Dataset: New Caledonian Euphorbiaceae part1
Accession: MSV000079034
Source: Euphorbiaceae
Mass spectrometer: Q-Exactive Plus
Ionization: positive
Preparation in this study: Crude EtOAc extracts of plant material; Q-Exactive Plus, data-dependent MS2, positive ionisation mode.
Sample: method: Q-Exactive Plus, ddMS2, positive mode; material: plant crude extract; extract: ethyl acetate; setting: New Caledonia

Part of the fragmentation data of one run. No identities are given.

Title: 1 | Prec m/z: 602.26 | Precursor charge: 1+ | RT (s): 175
Peak m/z	int
312.1211	999
313.1243	303
240.0634	296
241.0668	59
314.1267	22
//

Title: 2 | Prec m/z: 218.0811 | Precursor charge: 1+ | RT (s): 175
Peak m/z	int
164.0708	999
218.0815	580
149.0474	173
136.0759	71
165.0743	70
190.0865	66
162.0916	28
175.0631	21
//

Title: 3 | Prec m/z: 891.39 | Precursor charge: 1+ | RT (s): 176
Peak m/z	int
312.1212	999
313.1244	264
240.0635	190
241.0672	35
314.1269	27
//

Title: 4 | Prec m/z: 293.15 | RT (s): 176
Peak m/z	int
274.1345	999
220.0872	457
275.1369	227
219.0849	204
218.0816	95
272.1286	95
293.1474	89
221.0896	85
208.0870	55
273.1318	52
259.1108	41
232.0873	36
256.1241	31
166.0764	27
//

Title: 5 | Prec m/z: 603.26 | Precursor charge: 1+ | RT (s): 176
Peak m/z	int
313.1244	999
312.1212	924
240.0635	322
241.0669	214
314.1271	194
114.0918	47
242.0682	32
//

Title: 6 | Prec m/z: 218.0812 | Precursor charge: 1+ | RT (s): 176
Peak m/z	int
164.0708	999
218.0815	497
149.0474	214
165.0743	174
136.0759	79
190.0865	66
150.0509	28
162.0917	26
175.0629	22
//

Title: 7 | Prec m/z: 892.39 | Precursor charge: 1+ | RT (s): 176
Peak m/z	int
312.1211	999
313.1244	626
240.0635	187
314.1273	111
241.0671	82
63.9670	35
//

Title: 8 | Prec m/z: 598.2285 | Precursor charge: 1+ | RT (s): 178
Peak m/z	int
272.1285	999
147.0443	280
290.1391	244
218.0816	209
273.1317	105
291.1418	23
//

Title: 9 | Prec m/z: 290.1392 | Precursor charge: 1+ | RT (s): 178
Peak m/z	int
272.1285	999
218.0816	621
290.1391	308
273.1318	130
206.0816	64
219.0850	53
164.0707	49
257.1048	44
230.0815	36
254.1182	27
//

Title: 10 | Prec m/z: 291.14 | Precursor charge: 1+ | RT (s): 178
Peak m/z	int
272.1284	999
218.0815	659
273.1318	417
219.0849	182
291.1426	132
206.0813	91
164.0708	64
257.1048	54
230.0814	44
254.1182	35
274.1348	31
207.0846	25
//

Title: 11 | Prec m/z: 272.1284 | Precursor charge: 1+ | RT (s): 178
Peak m/z	int
272.1286	999
257.1051	141
230.0819	106
254.1180	70
242.0815	50
218.0815	38
244.1339	37
230.1168	35
109.0654	31
192.0659	30
135.0444	22
239.0944	22
153.0548	20
202.0870	20
//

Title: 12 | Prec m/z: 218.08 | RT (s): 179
Peak m/z	int
164.0706	999
218.0813	592
149.0472	168
165.0741	77
190.0864	76
136.0758	70
162.0912	28
175.0631	22
159.0679	21
//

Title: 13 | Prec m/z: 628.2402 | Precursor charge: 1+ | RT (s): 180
Peak m/z	int
272.1281	999
177.0547	373
273.1313	277
218.0813	227
290.1387	215
291.1421	64
178.0581	60
145.0285	55
219.0846	37
//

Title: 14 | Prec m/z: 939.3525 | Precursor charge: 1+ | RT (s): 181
Peak m/z	int
433.1468	999
650.2210	153
434.1499	120
651.2232	37
//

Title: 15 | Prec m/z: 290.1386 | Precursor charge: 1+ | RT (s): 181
Peak m/z	int
272.1280	999
218.0811	550
290.1384	313
273.1313	129
206.0812	77
219.0844	50
164.0708	49
257.1047	39
254.1174	38
230.0809	30
//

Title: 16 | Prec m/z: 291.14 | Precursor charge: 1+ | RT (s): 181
Peak m/z	int
272.1279	999
218.0811	668
273.1312	410
219.0845	180
291.1419	139
206.0811	97
164.0705	73
257.1043	47
230.0815	44
274.1335	33
254.1174	30
207.0846	22
244.1334	21
//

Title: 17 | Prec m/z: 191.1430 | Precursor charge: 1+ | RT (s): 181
Peak m/z	int
191.1429	999
109.1014	700
135.0804	628
173.1324	513
107.0858	498
121.1013	398
131.0856	360
133.1012	281
105.0701	205
147.1168	202
71.0497	198
149.1325	147
109.0652	143
123.0806	142
//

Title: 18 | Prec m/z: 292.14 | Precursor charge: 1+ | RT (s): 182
Peak m/z	int
273.1311	999
219.0844	461
274.1337	224
218.0811	167
220.0865	88
292.1441	80
207.0844	58
258.1078	41
231.0845	41
165.0740	34
255.1206	33
164.0705	33
206.0812	28
272.1276	27
//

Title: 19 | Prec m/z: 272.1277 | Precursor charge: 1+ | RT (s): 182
Peak m/z	int
272.1279	999
257.1044	140
230.0813	108
254.1171	61
135.1167	51
242.0808	47
244.1332	44
218.0810	39
230.1164	37
192.0658	35
109.0651	31
153.0548	28
69.0705	26
176.0702	23
//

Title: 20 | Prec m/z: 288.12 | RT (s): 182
Peak m/z	int
242.1174	999
204.0654	818
218.1174	429
195.0916	420
260.1279	347
178.0861	192
227.0938	185
190.1225	116
176.0705	114
243.1207	109
111.0443	103
190.0863	77
205.0683	58
230.0812	50
//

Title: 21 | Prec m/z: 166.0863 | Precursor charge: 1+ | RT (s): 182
Peak m/z	int
166.0862	999
82.0656	337
110.0966	212
138.0912	42
115.9643	34
142.9669	26
120.0808	23
148.0756	22
150.0549	20
81.0577	18
93.0702	14
83.0688	13
151.0627	12
107.0857	12
//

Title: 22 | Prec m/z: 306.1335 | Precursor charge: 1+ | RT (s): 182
Peak m/z	int
242.1174	999
204.0655	769
218.1174	458
260.1281	394
178.0861	220
270.1123	201
176.0705	183
192.0655	180
227.0940	157
288.1233	157
243.1206	109
190.0858	104
95.0496	102
190.1226	88
//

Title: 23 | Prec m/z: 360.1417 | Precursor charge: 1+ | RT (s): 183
Peak m/z	int
360.1418	999
328.1156	468
329.1191	169
242.0424	78
214.0469	45
272.0882	37
243.0479	15
330.1228	14
212.0672	13
342.1321	11
114.0918	10
//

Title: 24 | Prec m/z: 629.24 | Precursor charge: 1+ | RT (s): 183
Peak m/z	int
272.1279	999
177.0546	335
273.1311	250
218.0810	219
290.1385	208
291.1422	65
178.0576	60
145.0283	55
219.0840	40
//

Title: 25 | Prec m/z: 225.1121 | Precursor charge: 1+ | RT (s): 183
Peak m/z	int
179.1066	999
107.0858	632
135.1168	625
161.0960	578
133.1012	502
93.0702	256
121.0650	111
180.1097	84
162.0996	76
105.0703	74
151.1113	61
134.1044	60
136.1202	57
95.0498	55
//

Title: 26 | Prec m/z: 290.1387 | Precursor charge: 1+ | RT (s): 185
Peak m/z	int
272.1277	999
218.0809	553
290.1382	327
273.1310	124
206.0812	76
219.0843	49
164.0704	46
257.1041	37
230.0807	34
254.1168	25
//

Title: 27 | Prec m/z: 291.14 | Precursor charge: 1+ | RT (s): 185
Peak m/z	int
272.1277	999
218.0809	663
273.1310	387
219.0843	174
291.1415	138
206.0810	90
164.0704	68
257.1042	45
230.0812	44
254.1175	33
274.1334	28
207.0846	23
//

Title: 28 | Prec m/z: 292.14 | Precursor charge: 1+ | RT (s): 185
Peak m/z	int
273.1310	999
219.0843	449
274.1335	211
218.0809	162
220.0865	83
292.1442	78
207.0841	58
258.1078	42
165.0741	36
255.1200	35
231.0842	33
164.0701	31
206.0800	24
272.1277	21
//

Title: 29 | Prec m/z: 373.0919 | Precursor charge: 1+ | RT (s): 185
Peak m/z	int
345.0963	999
299.0541	423
330.0735	375
342.0730	354
253.0340	327
373.0916	270
327.0476	183
312.0629	168
151.0387	167
179.0335	153
346.0987	144
358.0670	113
340.0568	112
284.0678	111
//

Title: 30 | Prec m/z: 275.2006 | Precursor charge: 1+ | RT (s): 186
Peak m/z	int
275.2003	999
133.1010	784
147.1165	665
105.0701	610
119.0856	605
91.0545	348
81.0703	314
161.1326	268
95.0859	267
93.0702	219
107.0858	215
145.1013	202
67.0548	202
159.1166	197
//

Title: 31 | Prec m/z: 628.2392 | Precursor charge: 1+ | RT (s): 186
Peak m/z	int
272.1276	999
177.0544	342
218.0811	218
290.1385	200
63.9775	155
273.1311	92
145.0283	43
114.0911	39
254.1183	22
//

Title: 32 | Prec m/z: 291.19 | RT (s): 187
Peak m/z	int
273.1309	999
272.1276	923
218.0809	711
219.0842	438
206.0809	88
164.0701	86
274.1336	80
207.0840	50
257.1042	47
230.0808	45
258.1078	35
254.1173	35
255.1210	33
220.0864	32
//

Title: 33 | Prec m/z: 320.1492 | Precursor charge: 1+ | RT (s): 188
Peak m/z	int
234.0757	999
302.1383	346
69.0704	168
260.0909	118
235.0792	96
320.1491	87
303.1417	50
222.0765	21
81.0706	21
//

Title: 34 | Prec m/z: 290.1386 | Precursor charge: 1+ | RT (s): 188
Peak m/z	int
272.1275	999
218.0808	601
290.1380	324
273.1310	126
206.0811	66
164.0702	50
219.0840	46
257.1049	34
254.1166	31
230.0807	27
244.1326	21
//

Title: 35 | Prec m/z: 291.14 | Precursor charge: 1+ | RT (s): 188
Peak m/z	int
272.1275	999
218.0808	642
273.1308	429
219.0842	183
291.1412	128
206.0808	88
164.0703	76
257.1042	48
230.0810	42
274.1336	33
254.1172	32
207.0845	22
244.1328	20
//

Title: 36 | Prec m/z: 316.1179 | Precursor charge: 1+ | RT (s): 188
Peak m/z	int
284.0912	999
228.0652	216
229.0726	160
285.0943	126
200.0703	78
215.0573	41
242.1172	41
256.0965	31
228.1015	25
//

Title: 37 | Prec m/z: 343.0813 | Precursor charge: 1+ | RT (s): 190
Peak m/z	int
315.0856	999
312.0621	428
343.0807	278
287.0906	170
138.0672	127
316.0891	126
189.0542	67
313.0656	59
177.0177	45
297.0388	42
328.0563	42
299.0907	34
300.0629	32
327.0501	31
//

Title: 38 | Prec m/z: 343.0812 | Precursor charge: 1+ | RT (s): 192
Peak m/z	int
315.0858	999
316.0893	479
312.0625	467
343.0811	272
287.0909	213
313.0652	199
138.0675	160
288.0942	89
189.0543	77
328.0565	63
177.0180	55
317.0899	55
272.0667	54
284.0665	48
//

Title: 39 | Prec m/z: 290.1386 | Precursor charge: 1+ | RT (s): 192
Peak m/z	int
272.1277	999
218.0809	612
290.1382	326
273.1311	123
206.0808	72
164.0703	51
219.0841	46
257.1040	30
254.1171	30
230.0813	28
//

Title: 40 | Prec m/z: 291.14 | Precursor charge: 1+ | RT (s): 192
Peak m/z	int
272.1277	999
218.0809	646
273.1310	403
219.0843	175
291.1413	142
206.0810	80
164.0704	63
257.1042	44
230.0811	37
254.1174	33
274.1339	30
//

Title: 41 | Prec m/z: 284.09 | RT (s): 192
Peak m/z	int
269.0678	999
284.0911	901
270.0712	133
147.1166	39
81.0703	33
//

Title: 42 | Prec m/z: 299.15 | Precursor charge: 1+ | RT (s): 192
Peak m/z	int
230.0808	999
231.0842	280
69.0704	130
215.0574	23
//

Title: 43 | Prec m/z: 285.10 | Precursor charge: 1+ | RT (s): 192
Peak m/z	int
269.0679	999
270.0712	376
271.0735	34
//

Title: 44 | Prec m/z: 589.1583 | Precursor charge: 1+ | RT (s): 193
Peak m/z	int
306.0733	999
291.0498	370
307.0766	114
292.0530	32
//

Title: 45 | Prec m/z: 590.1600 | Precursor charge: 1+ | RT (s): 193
Peak m/z	int
306.0737	999
291.0502	410
307.0770	287
292.0536	105
//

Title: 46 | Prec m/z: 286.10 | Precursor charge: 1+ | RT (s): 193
Peak m/z	int
270.0716	999
286.0974	222
271.0738	219
269.0682	62
228.0656	21
//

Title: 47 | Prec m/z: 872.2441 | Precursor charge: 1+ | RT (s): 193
Peak m/z	int
306.0738	999
291.0503	179
307.0771	104
//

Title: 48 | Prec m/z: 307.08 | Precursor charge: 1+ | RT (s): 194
Peak m/z	int
291.0504	999
292.0536	300
307.0768	121
95.0861	64
262.0476	52
64.0730	42
109.1016	35
81.0704	34
107.0859	26
105.0702	24
234.0522	23
293.0569	23
290.0426	23
121.1014	21
//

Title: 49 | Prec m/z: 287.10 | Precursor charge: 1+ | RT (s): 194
Peak m/z	int
271.0741	999
272.0766	200
287.1002	189
270.0721	90
228.0659	80
229.0691	30
//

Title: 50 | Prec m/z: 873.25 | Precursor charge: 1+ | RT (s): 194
Peak m/z	int
306.0740	999
307.0771	236
291.0503	150
292.0536	22
//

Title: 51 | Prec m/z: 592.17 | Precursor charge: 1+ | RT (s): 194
Peak m/z	int
307.0771	999
308.0797	714
306.0739	708
292.0535	403
291.0501	312
293.0563	290
309.0831	124
294.0578	33
//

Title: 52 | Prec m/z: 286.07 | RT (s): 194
Peak m/z	int
270.0717	999
271.0741	179
269.0681	62
228.0665	22
//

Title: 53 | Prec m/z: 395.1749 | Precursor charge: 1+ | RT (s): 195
Peak m/z	int
98.0972	999
311.1184	509
182.1546	167
312.1213	59
99.1005	42
294.0909	27
395.1754	23
96.0815	23
//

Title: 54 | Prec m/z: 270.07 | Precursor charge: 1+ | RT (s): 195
Peak m/z	int
270.0728	999
240.0665	435
241.0728	244
268.0616	176
212.0711	176
211.0635	126
159.0685	112
223.0635	98
242.0790	77
226.0507	74
213.0776	71
198.0554	57
174.0555	50
183.0680	49
//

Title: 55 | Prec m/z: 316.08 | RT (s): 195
Peak m/z	int
226.0507	999
284.0564	649
244.0612	108
227.0538	93
302.0682	78
285.0591	60
153.0188	43
256.0620	22
//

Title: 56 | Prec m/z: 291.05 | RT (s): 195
Peak m/z	int
272.1291	999
218.0821	644
291.0511	372
273.1325	271
262.0485	175
219.0856	109
206.0820	86
234.0534	60
164.0711	59
257.1055	43
233.0459	43
230.0828	38
254.1190	30
109.0656	25
//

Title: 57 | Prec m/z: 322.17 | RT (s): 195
Peak m/z	int
232.0973	999
304.1550	591
286.1443	416
233.1008	94
305.1580	82
201.0788	66
202.0866	61
254.1181	55
287.1468	47
271.1209	44
204.1024	42
206.0816	21
220.0967	20
//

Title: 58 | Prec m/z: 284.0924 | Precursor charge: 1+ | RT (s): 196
Peak m/z	int
269.0688	999
284.0922	899
270.0721	124
//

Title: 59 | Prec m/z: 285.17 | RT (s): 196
Peak m/z	int
269.0688	999
270.0721	716
271.0743	65
//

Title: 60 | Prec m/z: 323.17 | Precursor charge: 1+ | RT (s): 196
Peak m/z	int
232.0972	999
304.1548	524
286.1442	379
233.1006	239
305.1581	191
287.1476	133
202.0864	85
201.0788	71
254.1179	61
204.1023	57
271.1206	47
220.0973	30
256.0971	25
206.0815	23
//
